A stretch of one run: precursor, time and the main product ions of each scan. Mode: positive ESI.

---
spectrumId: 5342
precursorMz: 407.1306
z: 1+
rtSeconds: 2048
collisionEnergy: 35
MZ: [188.959, 206.986, 249.087, 250.257, 275.180, 352.962, 362.247, 371.207, 388.653, 389.386]
rel_int: [31, 16, 18, 16, 100, 21, 18, 20, 49, 45]

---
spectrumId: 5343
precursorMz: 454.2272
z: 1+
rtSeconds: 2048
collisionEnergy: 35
MZ: [153.116, 206.024, 248.890, 292.297, 383.173, 400.989, 408.223, 418.747, 435.425, 436.476]
rel_int: [18, 14, 93, 9, 11, 100, 21, 66, 11, 66]

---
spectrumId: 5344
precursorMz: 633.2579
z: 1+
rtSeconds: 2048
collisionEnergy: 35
MZ: [410.356, 419.310, 449.339, 501.158, 503.752, 587.495, 614.362, 615.284, 620.468, 624.692]
rel_int: [14, 100, 23, 20, 13, 24, 22, 27, 13, 23]

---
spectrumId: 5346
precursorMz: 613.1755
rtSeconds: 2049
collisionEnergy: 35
MZ: [390.044, 427.396, 428.268, 432.424, 475.171, 493.235, 559.351, 577.176, 594.699, 595.319]
rel_int: [6, 7, 11, 4, 15, 5, 14, 76, 31, 100]

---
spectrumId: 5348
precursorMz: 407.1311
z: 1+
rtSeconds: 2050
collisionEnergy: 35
MZ: [245.235, 275.175, 353.042, 354.144, 361.236, 362.145, 363.137, 371.165, 388.277, 389.170]
rel_int: [14, 100, 27, 17, 18, 26, 23, 23, 14, 60]

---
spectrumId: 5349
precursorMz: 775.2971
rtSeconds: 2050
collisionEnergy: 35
MZ: [407.182, 418.328, 451.227, 525.465, 537.746, 544.435, 584.373, 626.769, 627.633, 756.438]
rel_int: [70, 76, 100, 68, 94, 59, 71, 67, 69, 46]

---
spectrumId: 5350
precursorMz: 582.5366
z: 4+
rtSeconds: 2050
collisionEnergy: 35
MZ: [538.265, 556.052, 560.611, 694.296, 711.453, 717.494, 723.461, 741.272, 747.012, 747.637]
rel_int: [41, 100, 20, 31, 15, 94, 56, 77, 77, 33]

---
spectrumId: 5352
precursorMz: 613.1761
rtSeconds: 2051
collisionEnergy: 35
MZ: [339.962, 389.358, 420.039, 428.203, 475.182, 524.140, 559.318, 577.215, 594.407, 595.159]
rel_int: [9, 6, 5, 18, 9, 6, 10, 66, 12, 100]

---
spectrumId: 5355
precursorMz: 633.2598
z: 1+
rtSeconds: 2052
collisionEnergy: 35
MZ: [384.260, 419.251, 450.957, 457.049, 512.259, 518.607, 525.409, 580.985, 615.371, 616.349]
rel_int: [28, 100, 27, 56, 31, 50, 30, 26, 92, 34]

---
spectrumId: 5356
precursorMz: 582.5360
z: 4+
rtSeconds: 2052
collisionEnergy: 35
MZ: [538.278, 542.912, 556.084, 560.505, 694.267, 711.294, 717.365, 723.349, 741.083, 747.052]
rel_int: [43, 20, 98, 12, 35, 17, 100, 47, 80, 77]

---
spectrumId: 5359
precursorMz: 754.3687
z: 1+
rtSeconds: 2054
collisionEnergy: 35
MZ: [293.199, 568.401, 571.999, 584.138, 708.027, 719.822, 720.595, 727.554, 738.630, 743.763]
rel_int: [25, 16, 100, 12, 12, 12, 27, 12, 21, 20]

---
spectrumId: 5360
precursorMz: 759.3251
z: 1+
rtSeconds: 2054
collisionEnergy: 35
MZ: [391.093, 435.447, 523.216, 582.105, 583.136, 627.375, 668.364, 669.406, 727.268, 741.804]
rel_int: [70, 45, 53, 41, 36, 31, 30, 39, 40, 100]

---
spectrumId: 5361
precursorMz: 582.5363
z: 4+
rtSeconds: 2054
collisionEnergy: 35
MZ: [538.388, 542.902, 551.457, 556.065, 694.502, 717.525, 723.398, 740.987, 741.716, 747.111]
rel_int: [40, 12, 15, 100, 22, 87, 64, 60, 17, 100]

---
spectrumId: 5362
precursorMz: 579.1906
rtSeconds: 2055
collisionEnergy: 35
MZ: [394.999, 403.167, 417.230, 421.151, 541.104, 552.126, 560.621, 561.345, 563.823, 570.128]
rel_int: [76, 23, 29, 39, 22, 24, 70, 38, 29, 100]

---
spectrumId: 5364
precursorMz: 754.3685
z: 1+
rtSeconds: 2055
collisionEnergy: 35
MZ: [388.179, 478.998, 552.434, 572.282, 656.046, 673.185, 692.481, 714.865, 730.351, 746.841]
rel_int: [69, 19, 30, 100, 29, 28, 40, 50, 21, 37]

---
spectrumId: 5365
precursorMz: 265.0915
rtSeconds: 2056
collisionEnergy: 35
MZ: [135.067, 174.845, 177.054, 205.019, 205.998, 210.997, 219.208, 229.040, 247.129, 248.286]
rel_int: [6, 6, 6, 10, 7, 7, 26, 100, 92, 7]

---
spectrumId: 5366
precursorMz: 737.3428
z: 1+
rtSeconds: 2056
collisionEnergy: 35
MZ: [357.201, 475.342, 501.059, 561.429, 645.416, 650.905, 694.091, 705.283, 719.559, 723.363]
rel_int: [24, 20, 82, 22, 49, 44, 100, 42, 72, 65]

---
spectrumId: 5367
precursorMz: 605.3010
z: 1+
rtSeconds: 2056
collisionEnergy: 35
MZ: [369.161, 420.427, 429.070, 430.692, 493.439, 528.376, 535.561, 550.139, 586.671, 587.567]
rel_int: [64, 84, 76, 39, 34, 35, 53, 33, 33, 100]

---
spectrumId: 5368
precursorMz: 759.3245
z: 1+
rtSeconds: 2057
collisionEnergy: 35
MZ: [300.968, 448.199, 574.232, 579.107, 627.184, 652.786, 715.293, 723.303, 741.082, 741.786]
rel_int: [57, 28, 85, 60, 29, 41, 100, 42, 61, 25]

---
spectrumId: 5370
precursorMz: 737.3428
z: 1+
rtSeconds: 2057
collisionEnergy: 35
MZ: [398.911, 418.048, 423.182, 450.450, 500.803, 534.260, 656.841, 676.505, 701.068, 719.571]
rel_int: [37, 47, 52, 75, 57, 100, 96, 44, 46, 77]

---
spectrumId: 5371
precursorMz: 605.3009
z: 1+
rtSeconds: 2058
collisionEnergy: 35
MZ: [237.117, 420.735, 443.354, 474.866, 535.769, 538.693, 556.787, 587.117, 587.779, 596.278]
rel_int: [30, 63, 35, 43, 56, 41, 34, 100, 32, 67]

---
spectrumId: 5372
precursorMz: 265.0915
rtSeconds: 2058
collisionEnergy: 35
MZ: [133.026, 139.044, 145.039, 174.905, 205.065, 211.056, 219.249, 228.970, 247.093, 248.107]
rel_int: [6, 3, 9, 5, 7, 7, 6, 100, 92, 4]

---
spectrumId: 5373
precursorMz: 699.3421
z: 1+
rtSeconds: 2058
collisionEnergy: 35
MZ: [273.268, 358.219, 598.485, 630.057, 651.611, 655.290, 681.426, 685.423, 688.101, 690.152]
rel_int: [36, 46, 49, 40, 75, 62, 94, 59, 100, 40]

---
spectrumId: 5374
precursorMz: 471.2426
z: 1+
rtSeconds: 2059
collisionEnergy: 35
MZ: [176.950, 293.183, 294.243, 295.239, 309.111, 338.980, 425.077, 427.319, 435.262, 453.299]
rel_int: [72, 20, 46, 23, 28, 100, 60, 14, 13, 39]

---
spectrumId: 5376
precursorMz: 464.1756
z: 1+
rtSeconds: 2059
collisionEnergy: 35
MZ: [144.991, 162.863, 252.906, 266.793, 288.019, 302.794, 320.073, 320.854, 339.070, 356.158]
rel_int: [7, 20, 4, 4, 3, 8, 10, 100, 53, 6]

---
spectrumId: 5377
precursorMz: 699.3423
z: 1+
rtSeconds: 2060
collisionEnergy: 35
MZ: [292.825, 487.677, 569.583, 598.434, 631.842, 636.064, 662.141, 681.515, 683.590, 691.400]
rel_int: [49, 100, 78, 44, 59, 79, 74, 82, 75, 84]

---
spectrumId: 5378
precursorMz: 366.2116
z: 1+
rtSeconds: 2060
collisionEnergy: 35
MZ: [133.015, 151.083, 169.035, 189.235, 294.780, 308.156, 313.231, 330.937, 348.211, 354.347]
rel_int: [44, 15, 13, 21, 13, 15, 100, 30, 63, 17]

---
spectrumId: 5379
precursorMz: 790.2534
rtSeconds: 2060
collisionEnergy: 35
MZ: [246.036, 327.934, 392.058, 422.146, 487.986, 554.328, 731.877, 733.704, 746.398, 772.591]
rel_int: [79, 30, 88, 43, 77, 100, 29, 46, 56, 34]

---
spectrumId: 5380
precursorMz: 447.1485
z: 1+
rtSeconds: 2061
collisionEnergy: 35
MZ: [199.070, 247.272, 284.024, 285.057, 315.131, 320.807, 338.946, 401.126, 428.183, 429.215]
rel_int: [33, 16, 19, 22, 21, 19, 15, 32, 66, 100]

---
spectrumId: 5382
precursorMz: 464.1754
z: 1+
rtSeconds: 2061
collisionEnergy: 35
MZ: [145.063, 162.956, 270.729, 302.817, 320.250, 320.916, 338.843, 356.118, 417.897, 428.702]
rel_int: [9, 21, 5, 10, 24, 100, 95, 7, 3, 4]

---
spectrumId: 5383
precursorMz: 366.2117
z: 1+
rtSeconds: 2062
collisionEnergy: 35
MZ: [132.996, 150.984, 168.964, 191.045, 294.213, 294.985, 313.058, 331.074, 347.428, 348.271]
rel_int: [35, 6, 10, 3, 2, 11, 100, 29, 3, 11]

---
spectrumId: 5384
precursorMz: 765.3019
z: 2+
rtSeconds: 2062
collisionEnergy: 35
MZ: [407.167, 549.365, 579.876, 580.681, 609.366, 643.767, 685.327, 747.319, 805.807, 905.617]
rel_int: [55, 91, 100, 95, 62, 58, 59, 87, 63, 52]

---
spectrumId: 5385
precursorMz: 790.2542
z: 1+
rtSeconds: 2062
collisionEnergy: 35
MZ: [392.150, 422.450, 428.906, 504.333, 513.362, 554.000, 732.436, 737.646, 745.198, 772.380]
rel_int: [74, 57, 25, 41, 30, 100, 34, 55, 33, 30]

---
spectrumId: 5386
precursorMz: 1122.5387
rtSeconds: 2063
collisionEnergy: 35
MZ: [778.002, 778.943, 790.223, 877.978, 879.436, 890.054, 891.478, 985.888, 990.107, 990.862]
rel_int: [7, 7, 6, 33, 5, 56, 5, 11, 100, 17]

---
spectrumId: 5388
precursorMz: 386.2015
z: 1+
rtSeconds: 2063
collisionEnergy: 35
MZ: [114.991, 132.971, 163.010, 206.943, 237.038, 258.017, 258.879, 294.998, 367.893, 368.791]
rel_int: [11, 4, 5, 9, 23, 9, 37, 100, 9, 56]

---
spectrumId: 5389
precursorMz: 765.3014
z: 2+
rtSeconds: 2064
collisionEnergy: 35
MZ: [257.279, 438.360, 505.184, 580.566, 603.034, 681.285, 699.356, 745.092, 747.549, 929.194]
rel_int: [19, 23, 22, 100, 66, 33, 32, 23, 26, 43]

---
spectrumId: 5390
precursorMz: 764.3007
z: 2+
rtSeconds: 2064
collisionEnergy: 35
MZ: [321.744, 362.177, 448.228, 579.429, 613.529, 656.530, 690.035, 746.910, 992.951, 1195.749]
rel_int: [100, 21, 32, 30, 47, 73, 28, 38, 75, 26]

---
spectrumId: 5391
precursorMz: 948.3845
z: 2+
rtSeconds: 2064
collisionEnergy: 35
MZ: [580.605, 586.269, 624.076, 692.135, 898.880, 910.783, 1095.748, 1139.858, 1298.129, 1354.733]
rel_int: [40, 28, 16, 14, 26, 54, 100, 17, 36, 33]

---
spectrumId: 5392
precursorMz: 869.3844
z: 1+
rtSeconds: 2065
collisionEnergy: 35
MZ: [307.077, 325.168, 393.042, 423.084, 500.909, 708.232, 776.836, 851.180, 853.891, 858.452]
rel_int: [34, 57, 30, 46, 100, 29, 40, 41, 32, 48]

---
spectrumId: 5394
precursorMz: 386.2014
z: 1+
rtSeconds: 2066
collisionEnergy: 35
MZ: [114.915, 132.977, 163.072, 236.836, 240.980, 258.103, 258.898, 294.903, 367.873, 368.654]
rel_int: [9, 3, 4, 24, 3, 6, 29, 100, 4, 52]

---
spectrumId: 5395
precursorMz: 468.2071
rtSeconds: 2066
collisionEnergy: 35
MZ: [205.967, 242.153, 336.133, 368.136, 403.147, 415.178, 422.102, 432.924, 449.346, 450.389]
rel_int: [11, 6, 9, 11, 7, 27, 15, 100, 7, 19]

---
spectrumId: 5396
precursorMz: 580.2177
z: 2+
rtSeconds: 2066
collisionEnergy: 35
MZ: [294.964, 330.107, 396.007, 423.042, 462.228, 514.152, 555.234, 562.257, 790.419, 791.139]
rel_int: [9, 11, 88, 100, 14, 22, 9, 9, 15, 33]

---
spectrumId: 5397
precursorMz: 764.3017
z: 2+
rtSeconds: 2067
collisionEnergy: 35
MZ: [247.975, 396.236, 446.264, 501.292, 545.389, 631.468, 677.849, 720.419, 726.422, 740.048]
rel_int: [29, 52, 41, 27, 41, 33, 25, 46, 50, 100]

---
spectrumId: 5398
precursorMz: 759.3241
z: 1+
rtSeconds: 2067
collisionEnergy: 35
MZ: [393.112, 479.206, 525.131, 576.644, 577.486, 654.034, 660.917, 673.996, 743.463, 747.550]
rel_int: [94, 21, 100, 41, 74, 35, 20, 35, 46, 20]

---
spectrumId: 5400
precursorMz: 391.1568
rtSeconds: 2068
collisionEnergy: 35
MZ: [143.004, 149.037, 166.934, 259.146, 275.218, 278.990, 317.164, 324.115, 361.273, 373.193]
rel_int: [33, 100, 33, 67, 32, 37, 22, 26, 28, 77]

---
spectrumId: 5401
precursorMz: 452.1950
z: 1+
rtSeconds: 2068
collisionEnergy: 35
MZ: [133.107, 159.992, 178.022, 254.069, 272.081, 289.236, 290.094, 416.247, 433.247, 434.149]
rel_int: [3, 8, 10, 13, 100, 2, 5, 2, 2, 10]

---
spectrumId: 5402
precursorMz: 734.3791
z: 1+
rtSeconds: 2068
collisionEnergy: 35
MZ: [519.483, 601.426, 632.950, 683.676, 690.386, 691.079, 691.828, 715.838, 722.142, 725.407]
rel_int: [62, 97, 44, 56, 100, 49, 60, 60, 68, 83]

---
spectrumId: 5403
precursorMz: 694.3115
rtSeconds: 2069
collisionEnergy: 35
MZ: [428.237, 458.199, 516.128, 517.905, 538.401, 625.680, 629.410, 631.934, 655.831, 675.743]
rel_int: [72, 100, 59, 55, 57, 100, 56, 79, 70, 92]

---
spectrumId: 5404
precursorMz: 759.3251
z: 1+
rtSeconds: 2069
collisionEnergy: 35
MZ: [281.277, 297.243, 393.012, 485.347, 525.045, 547.626, 577.309, 666.916, 712.622, 714.796]
rel_int: [15, 19, 49, 26, 100, 21, 20, 25, 31, 17]

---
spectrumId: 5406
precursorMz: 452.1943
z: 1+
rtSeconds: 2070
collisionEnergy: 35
MZ: [133.031, 160.089, 177.968, 236.966, 254.096, 272.084, 289.345, 290.122, 416.161, 434.219]
rel_int: [2, 8, 11, 1, 13, 100, 1, 4, 1, 10]

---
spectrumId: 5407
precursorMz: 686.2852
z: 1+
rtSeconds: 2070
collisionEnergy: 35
MZ: [375.222, 510.538, 521.420, 524.186, 625.098, 642.187, 650.616, 658.358, 667.506, 668.332]
rel_int: [40, 84, 59, 40, 100, 65, 48, 48, 52, 93]

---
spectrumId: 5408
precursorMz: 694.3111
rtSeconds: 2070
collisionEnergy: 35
MZ: [413.404, 430.358, 517.225, 518.316, 532.563, 642.328, 667.965, 676.276, 682.993, 685.751]
rel_int: [80, 100, 55, 55, 72, 70, 91, 92, 63, 55]

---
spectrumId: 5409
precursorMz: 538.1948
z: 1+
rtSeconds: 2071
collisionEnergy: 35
MZ: [231.039, 242.107, 272.180, 290.020, 334.090, 345.021, 353.283, 370.160, 388.216, 520.315]
rel_int: [8, 5, 100, 13, 4, 7, 4, 28, 13, 19]

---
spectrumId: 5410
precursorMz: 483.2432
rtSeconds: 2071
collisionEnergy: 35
MZ: [146.934, 308.851, 320.048, 321.140, 330.257, 362.315, 399.274, 429.407, 447.081, 465.186]
rel_int: [3, 2, 2, 4, 2, 3, 5, 2, 5, 100]

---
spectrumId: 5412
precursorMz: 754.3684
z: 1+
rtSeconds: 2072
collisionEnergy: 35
MZ: [427.378, 444.301, 540.405, 542.671, 592.165, 638.907, 639.514, 684.495, 727.482, 736.352]
rel_int: [12, 18, 10, 10, 10, 46, 100, 15, 13, 64]

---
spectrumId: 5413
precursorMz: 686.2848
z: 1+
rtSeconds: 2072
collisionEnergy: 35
MZ: [325.277, 378.852, 380.952, 399.121, 554.146, 597.444, 640.131, 664.816, 668.663, 677.173]
rel_int: [31, 26, 32, 32, 31, 23, 25, 51, 100, 42]

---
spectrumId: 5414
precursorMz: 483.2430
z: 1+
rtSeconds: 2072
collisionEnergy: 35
MZ: [320.258, 321.185, 330.300, 362.110, 399.332, 429.180, 439.269, 447.218, 464.708, 465.350]
rel_int: [2, 4, 2, 4, 9, 2, 3, 3, 11, 100]

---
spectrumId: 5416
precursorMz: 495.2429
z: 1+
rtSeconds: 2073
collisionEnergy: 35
MZ: [314.859, 333.196, 363.285, 429.343, 431.457, 435.064, 449.119, 451.174, 477.203, 486.517]
rel_int: [7, 100, 5, 6, 7, 5, 8, 8, 37, 7]

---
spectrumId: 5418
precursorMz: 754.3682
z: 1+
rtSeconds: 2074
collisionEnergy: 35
MZ: [427.368, 604.521, 605.416, 639.371, 676.981, 693.930, 722.104, 736.113, 739.775, 742.317]
rel_int: [25, 13, 10, 100, 19, 12, 12, 28, 14, 16]

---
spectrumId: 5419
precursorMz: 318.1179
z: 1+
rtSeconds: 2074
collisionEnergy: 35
MZ: [137.946, 138.963, 156.112, 252.091, 272.232, 277.260, 290.158, 299.137, 300.297, 300.963]
rel_int: [4, 42, 100, 3, 3, 3, 7, 4, 35, 10]

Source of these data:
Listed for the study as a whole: Petroselinum crispum, blank sample
MS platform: LTQ-FT (Thermo Fisher Scientific)
Sample: treatment: cultivation shelf grown; organism: Petroselinum crispum; tissue: shoot; cultivar: Paramount
Project: LC-MS analysis of parsley
Repository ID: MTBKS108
